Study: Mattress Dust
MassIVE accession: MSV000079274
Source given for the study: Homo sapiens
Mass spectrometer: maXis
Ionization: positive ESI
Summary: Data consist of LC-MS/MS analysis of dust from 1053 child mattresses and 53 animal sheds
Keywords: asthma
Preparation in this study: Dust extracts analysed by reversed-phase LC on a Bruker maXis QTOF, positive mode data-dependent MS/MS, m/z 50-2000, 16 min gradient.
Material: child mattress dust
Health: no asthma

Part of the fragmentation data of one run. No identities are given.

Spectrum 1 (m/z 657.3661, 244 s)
657.366 | 100 / 656.337 | 2

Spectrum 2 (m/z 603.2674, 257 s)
433.176 | 4 / 417.166 | 5 / 416.163 | 18 / 415.163 | 100 / 264.083 | 5 / 263.080 | 34 / 246.072 | 4 / 245.069 | 45 / 228.063 | 3 / 227.059 | 23 / 209.048 | 4

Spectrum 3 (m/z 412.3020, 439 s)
412.302 | 100 / 368.154 | 5 / 367.152 | 11

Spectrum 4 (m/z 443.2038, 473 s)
443.203 | 100 / 363.246 | 4 / 142.938 | 16

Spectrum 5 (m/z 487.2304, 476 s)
487.231 | 100 / 407.271 | 8 / 367.280 | 9 / 363.259 | 3 / 142.938 | 20

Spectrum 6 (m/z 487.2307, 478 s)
487.231 | 100 / 407.336 | 5 / 407.272 | 10 / 239.143 | 10 / 177.112 | 6 / 151.098 | 5 / 142.937 | 13 / 133.085 | 8

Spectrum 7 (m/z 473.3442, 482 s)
473.344 | 100 / 117.961 | 7 / 115.962 | 12

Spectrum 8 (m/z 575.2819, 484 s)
575.282 | 100 / 495.319 | 3 / 455.331 | 9

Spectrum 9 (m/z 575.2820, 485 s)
575.283 | 100 / 455.336 | 9 / 133.087 | 4

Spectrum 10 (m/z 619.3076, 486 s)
619.308 | 100 / 617.379 | 3 / 500.365 | 3 / 499.359 | 5

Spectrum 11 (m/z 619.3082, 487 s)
619.308 | 100 / 539.357 | 2 / 500.363 | 4 / 499.358 | 6

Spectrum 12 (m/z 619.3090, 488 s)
619.308 | 100 / 617.365 | 2 / 540.351 | 1 / 539.356 | 3 / 501.374 | 2 / 500.366 | 2 / 499.360 | 8 / 239.081 | 1

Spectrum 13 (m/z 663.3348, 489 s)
663.336 | 100 / 661.372 | 1 / 583.380 | 1 / 563.393 | 2 / 562.396 | 1 / 544.382 | 1 / 543.388 | 5

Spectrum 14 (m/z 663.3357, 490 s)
663.336 | 100 / 584.387 | 1 / 562.401 | 1 / 544.390 | 2 / 543.381 | 5

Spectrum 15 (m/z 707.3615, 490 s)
707.363 | 100 / 607.424 | 2 / 606.426 | 3 / 605.419 | 3 / 587.411 | 2

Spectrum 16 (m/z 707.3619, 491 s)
707.363 | 100 / 705.478 | 1 / 705.338 | 1 / 607.433 | 5 / 606.427 | 3 / 605.420 | 3 / 588.423 | 2 / 587.409 | 4 / 227.199 | 2

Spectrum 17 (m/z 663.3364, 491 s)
663.336 | 100 / 563.396 | 3 / 544.399 | 3 / 543.389 | 4 / 133.087 | 3

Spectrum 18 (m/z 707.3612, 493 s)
707.363 | 100 / 607.422 | 3

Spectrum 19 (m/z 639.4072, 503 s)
639.407 | 100 / 639.286 | 3

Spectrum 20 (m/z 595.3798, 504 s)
595.380 | 100

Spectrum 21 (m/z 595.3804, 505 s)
595.380 | 100 / 509.269 | 3

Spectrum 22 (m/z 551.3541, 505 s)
551.353 | 100 / 465.241 | 2

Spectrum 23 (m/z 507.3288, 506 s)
507.328 | 100 / 421.216 | 4 / 243.117 | 5 / 171.062 | 2

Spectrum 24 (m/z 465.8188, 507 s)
464.305 | 68 / 463.301 | 100 / 377.204 | 6 / 333.193 | 6 / 289.160 | 7 / 243.118 | 5 / 199.097 | 6 / 189.043 | 7 / 177.111 | 8 / 171.063 | 5 / 133.085 | 6

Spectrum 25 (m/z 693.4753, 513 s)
693.475 | 100

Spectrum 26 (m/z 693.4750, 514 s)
693.476 | 100 / 177.110 | 1

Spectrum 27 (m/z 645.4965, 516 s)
628.461 | 18 / 627.462 | 22 / 459.277 | 16 / 327.194 | 13 / 301.269 | 33 / 257.244 | 22 / 221.137 | 26 / 213.218 | 27 / 178.115 | 15 / 177.112 | 98 / 175.096 | 15 / 169.196 | 16 / 135.101 | 12 / 134.088 | 12 / 133.085 | 100 / 127.146 | 12

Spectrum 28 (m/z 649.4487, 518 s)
649.448 | 100

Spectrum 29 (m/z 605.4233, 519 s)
605.423 | 100

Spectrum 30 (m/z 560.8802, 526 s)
419.231 | 29 / 377.211 | 36 / 333.188 | 46 / 221.140 | 25 / 177.111 | 49 / 166.089 | 37 / 144.077 | 100 / 133.086 | 90

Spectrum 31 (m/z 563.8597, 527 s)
563.856 | 100 / 561.396 | 80 / 521.252 | 8 / 427.209 | 7 / 421.245 | 8 / 377.214 | 8 / 333.185 | 10 / 144.078 | 10

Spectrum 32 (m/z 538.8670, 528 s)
525.289 | 27 / 507.271 | 28 / 421.236 | 27 / 377.218 | 36 / 340.319 | 24 / 333.191 | 100 / 289.161 | 26 / 283.259 | 31 / 221.140 | 38 / 188.105 | 39 / 177.112 | 89 / 166.091 | 52 / 144.075 | 67 / 133.086 | 92 / 102.067 | 27

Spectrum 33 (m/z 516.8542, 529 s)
463.260 | 33 / 420.220 | 29 / 419.226 | 34 / 413.289 | 29 / 399.267 | 37 / 377.213 | 72 / 334.187 | 33 / 333.188 | 52 / 289.162 | 71 / 283.257 | 26 / 221.137 | 29 / 188.100 | 34 / 177.112 | 100 / 166.090 | 56 / 144.075 | 73 / 134.090 | 31 / 133.087 | 92

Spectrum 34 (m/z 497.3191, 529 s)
497.318 | 100 / 494.813 | 3 / 481.257 | 2 / 463.255 | 3 / 427.206 | 3 / 421.236 | 2 / 377.213 | 6 / 333.185 | 9 / 310.172 | 3 / 289.168 | 2 / 221.140 | 3 / 177.110 | 8 / 144.076 | 6 / 133.088 | 7

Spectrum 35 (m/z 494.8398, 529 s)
481.254 | 33 / 427.204 | 27 / 378.218 | 20 / 377.213 | 39 / 375.203 | 20 / 347.165 | 17 / 334.188 | 28 / 333.187 | 54 / 289.156 | 29 / 221.138 | 42 / 199.094 | 29 / 188.106 | 18 / 177.111 | 71 / 166.090 | 26 / 144.077 | 84 / 133.087 | 100

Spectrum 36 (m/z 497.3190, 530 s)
497.319 | 100 / 494.802 | 2 / 494.306 | 2 / 421.235 | 2 / 419.228 | 2 / 413.293 | 2 / 385.262 | 2 / 377.213 | 3 / 333.189 | 5 / 289.161 | 3 / 267.171 | 2 / 221.141 | 2 / 188.106 | 2 / 177.113 | 3 / 166.088 | 4 / 144.076 | 7 / 133.086 | 5

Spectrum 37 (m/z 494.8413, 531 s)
481.261 | 29 / 463.256 | 13 / 427.207 | 22 / 421.230 | 23 / 419.230 | 15 / 413.299 | 13 / 377.219 | 28 / 333.188 | 39 / 331.173 | 15 / 289.165 | 17 / 265.165 | 17 / 221.141 | 19 / 188.100 | 19 / 183.208 | 15 / 178.113 | 22 / 177.111 | 51 / 166.086 | 32 / 144.078 | 100 / 133.086 | 47 / 131.075 | 14 / 117.094 | 19

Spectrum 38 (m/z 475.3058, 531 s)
475.304 | 100 / 473.343 | 44 / 472.796 | 4 / 333.189 | 9 / 177.111 | 8 / 166.089 | 3 / 144.077 | 9

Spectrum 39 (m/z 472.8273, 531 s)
421.236 | 15 / 419.220 | 25 / 413.280 | 17 / 377.213 | 44 / 375.201 | 16 / 335.195 | 18 / 333.188 | 51 / 289.161 | 41 / 221.140 | 28 / 177.111 | 55 / 166.087 | 26 / 144.076 | 59 / 133.085 | 100

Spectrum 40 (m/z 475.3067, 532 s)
475.306 | 100 / 473.344 | 24 / 472.805 | 2 / 472.295 | 6 / 463.238 | 3 / 421.241 | 4 / 419.232 | 4 / 377.209 | 5 / 375.202 | 5 / 334.190 | 4 / 333.188 | 10 / 289.163 | 4 / 188.101 | 4 / 178.117 | 3 / 177.113 | 7 / 166.090 | 3 / 144.076 | 11 / 134.090 | 3 / 133.086 | 5

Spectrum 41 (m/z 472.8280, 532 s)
471.315 | 14 / 450.276 | 17 / 443.292 | 14 / 421.237 | 14 / 377.212 | 20 / 334.193 | 15 / 333.188 | 36 / 289.161 | 18 / 261.130 | 24 / 233.071 | 12 / 221.139 | 18 / 177.113 | 36 / 166.088 | 29 / 144.078 | 17 / 133.086 | 100

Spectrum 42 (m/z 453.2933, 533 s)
453.292 | 100 / 450.789 | 4 / 450.288 | 6 / 437.235 | 4 / 435.228 | 2 / 421.243 | 3 / 377.215 | 3 / 333.186 | 3 / 289.163 | 5 / 233.068 | 2 / 177.114 | 5 / 144.074 | 2 / 133.085 | 9

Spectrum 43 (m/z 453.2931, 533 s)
453.293 | 100 / 450.786 | 5 / 450.284 | 4 / 437.229 | 4 / 419.227 | 3 / 377.214 | 3 / 333.186 | 7 / 289.163 | 5 / 233.065 | 3 / 177.113 | 6 / 166.088 | 6 / 145.014 | 4 / 133.085 | 10

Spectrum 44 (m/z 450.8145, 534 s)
377.212 | 16 / 370.300 | 31 / 369.297 | 100 / 333.189 | 16 / 289.163 | 30 / 233.068 | 11 / 188.099 | 11 / 177.114 | 14 / 166.087 | 13 / 144.073 | 28 / 133.086 | 29

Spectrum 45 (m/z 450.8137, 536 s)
437.228 | 3 / 371.301 | 5 / 370.299 | 28 / 369.298 | 100

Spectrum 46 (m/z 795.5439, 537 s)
795.542 | 100

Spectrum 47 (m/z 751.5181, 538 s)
751.518 | 100 / 177.107 | 1 / 133.087 | 1

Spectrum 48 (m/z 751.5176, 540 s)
751.517 | 100 / 133.083 | 2

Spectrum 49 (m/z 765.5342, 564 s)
765.532 | 100

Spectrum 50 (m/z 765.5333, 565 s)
765.533 | 100

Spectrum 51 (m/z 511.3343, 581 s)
511.333 | 100 / 377.207 | 7 / 333.186 | 7 / 177.111 | 15 / 144.079 | 10 / 133.087 | 14
